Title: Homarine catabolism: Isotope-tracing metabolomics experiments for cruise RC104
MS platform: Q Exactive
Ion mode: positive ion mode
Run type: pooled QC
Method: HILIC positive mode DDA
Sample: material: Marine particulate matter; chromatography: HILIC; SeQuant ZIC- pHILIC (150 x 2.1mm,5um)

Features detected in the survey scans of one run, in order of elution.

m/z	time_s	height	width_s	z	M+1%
132.495	593	2.1e4	13	-	-
172.133	593	1.2e4	30	-	-
76.076	594	2.9e4	8	-	-
251.933	594	1.5e4	19	-	-
99.092	594	1.4e4	23	-	-
196.933	594	1.4e4	24	-	-
80.948	594	1.2e4	17	-	-
114.987	594	1.2e4	20	-	-
242.987	594	1.1e4	24	-	-
157.170	594	1.0e4	14	-	-
198.997	595	5.1e4	35	-	-
237.959	595	3.4e4	33	-	-
214.974	595	1.7e4	34	-	-
241.954	595	1.6e4	19	-	-
177.054	595	1.2e4	21	-	-
249.936	595	9.1e3	17	-	-
253.931	595	8.2e3	10	-	-
263.910	597	1.2e4	19	-	-
272.134	597	1.0e4	10	-	-
88.113	597	9.6e3	66	-	-
239.957	598	3.7e4	28	-	-
144.078	598	3.6e4	15	-	-
333.879	598	1.8e4	21	-	-
242.020	598	1.7e4	33	-	-
335.876	598	1.5e4	20	-	-
218.150	598	1.4e4	14	-	-
265.907	598	1.2e4	22	-	-
179.162	598	8.1e3	19	-	-
240.023	599	2.6e4	33	-	-
131.710	599	2.5e4	18	-	-
132.496	599	2.1e4	12	-	-
151.042	599	1.9e4	20	-	-
133.063	599	1.2e4	8	-	-
288.289	599	8.3e3	9	-	-
173.092	600	5.3e4	17	-	-
170.048	600	3.6e4	41	-	-
215.089	600	1.5e4	12	-	-
188.092	600	1.1e4	6	-	-
171.994	600	7.9e3	10	-	-
172.037	602	3.5e4	45	-	-
125.020	602	1.8e4	104	-	-
132.074	602	1.3e4	13	-	-
142.048	602	1.1e4	8	-	-
245.186	603	4.7e4	20	-	-
190.144	603	3.9e4	18	-	-
143.011	603	1.9e4	69	-	-
218.960	603	1.2e4	10	-	-
267.926	603	1.1e4	13	-	-
186.185	603	1.0e4	7	-	-
299.909	603	8.9e3	9	-	-
331.881	603	8.9e3	17	-	-
136.075	604	3.4e4	18	-	-
140.011	604	2.3e4	39	-	-
199.180	604	1.4e4	49	-	-
286.976	604	1.4e4	29	-	-
198.930	604	1.3e4	26	-	-
66.035	606	2.2e4	95	-	-
144.004	606	1.6e4	22	-	-
215.089	606	1.4e4	5	-	-
95.049	607	2.6e4	11	-	-
120.024	607	2.2e4	5	-	-
184.037	607	1.5e4	11	-	-
135.075	608	4.1e4	15	-	-
216.096	608	1.8e4	18	-	-
213.094	608	1.5e4	5	-	-
135.193	608	1.3e4	6	-	-
123.675	608	8.2e3	7	-	-
135.018	609	6.6e4	18	-	-
755.019	609	4.3e4	29	-	-
165.055	609	2.6e4	24	-	-
203.043	609	2.2e4	19	-	-
303.903	609	1.5e4	15	-	-
277.952	609	1.4e4	19	-	-
73.029	611	3.1e4	6	-	-
103.051	611	2.3e4	26	-	-
753.022	611	2.3e4	14	-	-
134.965	611	2.1e4	11	-	-
74.061	611	1.6e4	5	-	-
107.071	611	1.4e4	131	-	-
88.022	612	2.3e4	19	-	-
145.001	612	1.9e4	16	-	-
136.021	612	1.9e4	19	-	-
183.084	612	1.7e4	25	-	-
135.102	612	1.4e4	15	-	-
99.980	612	1.1e4	26	-	-
246.097	613	7.1e4	44	-	-
179.074	613	4.5e4	19	-	-
139.042	613	1.7e4	8	-	-
166.109	613	1.2e4	10	-	-
757.016	614	5.7e4	31	-	-
759.013	614	5.6e4	29	-	-
73.029	614	4.8e4	11	-	-
120.024	614	4.8e4	16	-	-
134.643	614	4.3e4	19	-	-
135.453	614	4.0e4	20	-	-
84.058	614	3.7e4	49	-	-
62.019	614	3.4e4	20	-	-
761.010	614	3.3e4	32	-	-
139.047	614	2.4e4	18	-	-
763.007	614	1.9e4	28	-	-
114.055	616	4.3e4	13	-	-
142.010	616	2.8e4	22	-	-
127.050	616	2.0e4	54	-	-
65.023	616	1.6e4	10	-	-
69.045	616	1.6e4	11	-	-
357.286	617	2.4e4	14	-	-
134.937	617	2.1e4	10	-	-
187.144	617	2.0e4	19	-	-
135.082	617	1.6e4	8	-	-
107.061	617	1.6e4	13	-	-
73.532	618	5.2e4	85	-	-
61.011	618	2.6e4	14	-	-
215.088	618	1.7e4	24	-	-
195.007	618	1.3e4	66	-	-
129.446	618	1.3e4	13	-	-
101.071	619	3.2e4	27	-	-
84.058	619	3.1e4	5	-	-
95.049	619	2.8e4	17	-	-
128.687	619	1.7e4	16	-	-
138.055	621	7.0e4	6	-	-
174.112	621	2.8e4	30	-	-
262.145	621	2.6e4	20	-	-
129.039	621	1.4e4	9	-	-
716.025	622	3.7e4	48	-	-
167.106	622	1.7e4	14	-	-
184.037	622	1.5e4	29	-	-
110.071	622	9.6e3	18	-	-
60.058	623	4.0e4	88	-	-
99.980	623	1.9e4	18	-	-
143.011	623	1.7e4	11	-	-
168.954	624	5.0e4	73	-	-
193.089	624	4.3e4	12	-	-
340.123	624	1.7e4	14	-	-
105.074	624	1.7e4	40	-	-
126.078	624	1.1e4	9	-	-
237.146	626	5.1e4	18	-	-
98.060	626	4.8e4	30	-	-
720.019	626	3.4e4	48	-	-
130.050	627	2.9e4	30	-	-
151.131	627	1.7e4	27	-	-
157.170	627	1.3e4	8	-	-
235.213	627	1.0e4	9	-	-
739.100	629	2.2e4	43	-	-
90.061	629	2.1e4	66	-	-
97.040	629	1.4e4	17	-	-
88.064	630	5.9e4	58	-	-
501.053	630	5.2e4	29	-	-
718.021	630	3.4e4	61	-	-
503.050	630	2.8e4	44	-	-
660.062	630	2.7e4	39	-	-
95.049	630	2.4e4	9	-	-
421.549	630	2.3e4	22	-	-
215.089	630	2.2e4	23	-	-
165.960	630	1.9e4	67	-	-
656.069	630	1.6e4	34	-	-
88.113	630	1.5e4	13	-	-
185.128	630	1.4e4	15	-	-
158.117	630	1.3e4	12	-	-
392.051	631	2.6e4	25	-	-
105.090	631	2.6e4	61	-	-
214.064	631	1.2e4	18	-	-
126.037	631	1.1e4	15	-	-
84.058	632	2.9e4	23	-	-
611.053	632	1.3e4	17	-	-
745.091	632	1.2e4	15	-	-
871.077	633	6.9e4	33	-	-
365.550	633	2.9e4	25	-	-
743.094	633	2.4e4	37	-	-
711.568	633	2.2e4	20	-	-
359.508	633	1.9e4	47	-	-
817.075	633	1.7e4	48	-	-
366.498	633	1.3e4	19	-	-
99.056	633	1.2e4	23	-	-
197.004	633	9.1e3	16	-	-
876.070	635	6.0e4	23	1	85
419.551	635	5.9e4	21	-	-
606.061	635	5.0e4	29	-	-
442.059	635	4.2e4	37	1	31
395.047	635	4.1e4	33	-	-
712.566	635	2.5e4	34	-	-
141.067	635	2.2e4	47	-	-
554.555	635	2.2e4	45	-	-
713.565	635	2.1e4	30	-	-
823.066	635	2.0e4	8	-	-
551.560	635	2.0e4	27	-	-
714.027	635	1.6e4	55	-	-
211.978	635	1.5e4	41	-	-
74.531	635	1.4e4	12	-	-
550.561	635	1.4e4	23	-	-
762.024	635	1.3e4	9	-	-
277.089	635	1.0e4	15	-	-
605.062	636	6.4e4	32	-	-
339.048	636	6.3e4	28	-	-
97.029	636	4.2e4	19	-	-
311.548	636	4.0e4	32	-	-
418.553	636	3.8e4	34	-	-
609.057	636	3.5e4	21	1	42
163.060	636	3.4e4	19	-	-
714.563	636	2.7e4	22	1	71
874.571	636	2.1e4	42	-	-
